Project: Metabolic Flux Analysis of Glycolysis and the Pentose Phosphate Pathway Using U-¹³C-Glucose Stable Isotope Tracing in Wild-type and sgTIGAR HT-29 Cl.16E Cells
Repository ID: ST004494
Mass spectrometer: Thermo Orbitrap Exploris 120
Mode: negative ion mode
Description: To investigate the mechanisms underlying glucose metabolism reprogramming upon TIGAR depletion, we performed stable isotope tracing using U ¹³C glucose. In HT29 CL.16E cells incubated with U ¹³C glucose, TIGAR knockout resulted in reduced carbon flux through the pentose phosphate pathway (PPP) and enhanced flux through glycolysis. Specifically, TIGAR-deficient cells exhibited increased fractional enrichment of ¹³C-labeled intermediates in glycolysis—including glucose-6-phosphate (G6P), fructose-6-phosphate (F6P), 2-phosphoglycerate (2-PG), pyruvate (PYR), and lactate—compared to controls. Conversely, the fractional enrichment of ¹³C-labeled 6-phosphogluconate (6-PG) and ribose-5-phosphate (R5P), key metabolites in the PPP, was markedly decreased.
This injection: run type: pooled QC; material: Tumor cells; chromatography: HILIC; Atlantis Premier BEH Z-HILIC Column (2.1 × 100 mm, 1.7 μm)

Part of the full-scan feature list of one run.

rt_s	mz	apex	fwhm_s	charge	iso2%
371	236.988	7.7e5	4	-	-
371	146.046	6.3e5	2	-	-
371	610.057	3.6e5	3	-	-
371	314.965	2.8e5	1	-	-
371	165.040	1.7e5	2	-	-
371	235.991	1.4e5	4	-	-
371	730.009	1.4e5	2	-	-
371	282.948	1.3e5	5	-	-
371	327.002	1.3e5	3	-	-
371	373.100	1.2e5	3	-	-
371	260.883	1.2e5	2	-	-
371	482.996	2.0e5	20	-	-
372	146.966	3.8e5	2	-	-
372	134.018	3.4e5	4	-	-
372	154.062	2.2e5	3	-	-
372	469.045	1.5e5	2	-	-
372	447.063	3.8e5	4	1	9
372	282.958	2.0e5	2	-	-
372	330.960	1.8e5	3	-	-
372	481.000	4.2e5	17	-	-
372	272.883	2.1e5	4	-	-
373	211.001	1.1e6	4	-	-
373	218.013	2.3e5	4	-	-
373	713.946	1.7e5	2	-	-
373	349.054	1.4e5	3	-	-
373	669.902	1.4e5	11	-	-
373	308.978	6.7e5	4	-	-
373	647.916	4.9e5	10	-	-
373	275.008	4.7e5	4	-	-
373	241.059	3.3e5	3	-	-
373	226.942	2.8e5	3	-	-
373	178.884	2.5e5	4	-	-
373	284.911	2.2e5	2	-	-
374	236.023	9.4e5	4	1	-
374	112.052	7.2e5	36	-	-
374	196.895	6.6e5	6	-	-
374	262.963	4.1e5	3	-	-
374	244.952	3.5e5	3	-	-
374	402.994	3.4e5	4	-	-
374	166.975	3.1e5	2	-	-
374	641.091	2.0e5	226	-	-
374	356.989	1.4e5	2	-	-
374	174.937	1.4e5	3	-	-
374	209.030	1.2e5	5	-	-
374	712.161	6.9e5	2	1	-
374	711.025	6.4e5	5	1	17
374	550.940	4.5e5	7	-	-
374	112.013	3.1e5	2	-	-
374	689.054	2.9e5	5	-	-
374	815.925	2.2e5	7	-	-
374	842.431	2.0e5	5	-	-
374	408.012	1.9e5	3	-	-
374	302.464	1.8e5	3	-	-
374	852.922	1.8e5	5	-	-
374	421.066	1.4e5	2	-	-
374	547.438	1.2e5	6	-	-
375	625.935	8.4e5	8	1	23
375	1034.954	8.0e5	4	1	27
375	87.009	7.0e5	3	-	-
375	565.955	6.3e5	3	-	-
375	562.906	6.3e5	5	1	-
375	1045.942	4.8e5	3	2	-
375	800.434	3.7e5	5	1	-
375	264.976	3.3e5	5	-	-
375	312.464	2.8e5	5	-	-
375	547.942	2.3e5	4	-	-
375	160.038	2.3e5	6	-	-
375	805.434	2.3e5	3	-	-
375	296.882	2.2e5	4	-	-
375	293.459	2.0e5	6	-	-
375	203.074	2.0e5	3	-	-
375	135.044	1.9e5	3	-	-
375	789.444	1.7e5	4	-	-
375	1012.983	1.7e5	5	-	-
375	881.271	1.7e5	4	3	-
375	482.939	1.6e5	4	-	-
375	880.605	1.5e5	3	-	-
375	184.010	1.5e5	6	-	-
375	158.923	1.4e5	3	-	-
375	293.178	1.3e5	3	-	-
375	599.430	1.2e5	7	-	-
375	577.448	1.2e5	6	-	-
375	126.498	1.2e5	5	-	-
375	466.002	8.3e5	4	1	13
375	607.924	6.6e5	3	1	15
375	576.947	5.8e5	3	1	-
375	545.968	5.4e5	5	1	25
375	84.991	4.8e5	5	-	-
375	603.956	4.4e5	5	-	-
375	85.029	4.4e5	4	-	-
375	811.423	3.1e5	5	2	-
375	447.991	3.0e5	4	-	-
375	550.441	2.7e5	6	-	-
375	825.417	2.6e5	4	1	-
375	117.021	2.4e5	6	-	-
375	561.908	2.4e5	5	-	-
375	841.433	2.4e5	6	2	-
375	265.148	2.3e5	5	-	-
375	853.920	2.1e5	3	-	-
375	1035.454	2.1e5	3	2	-
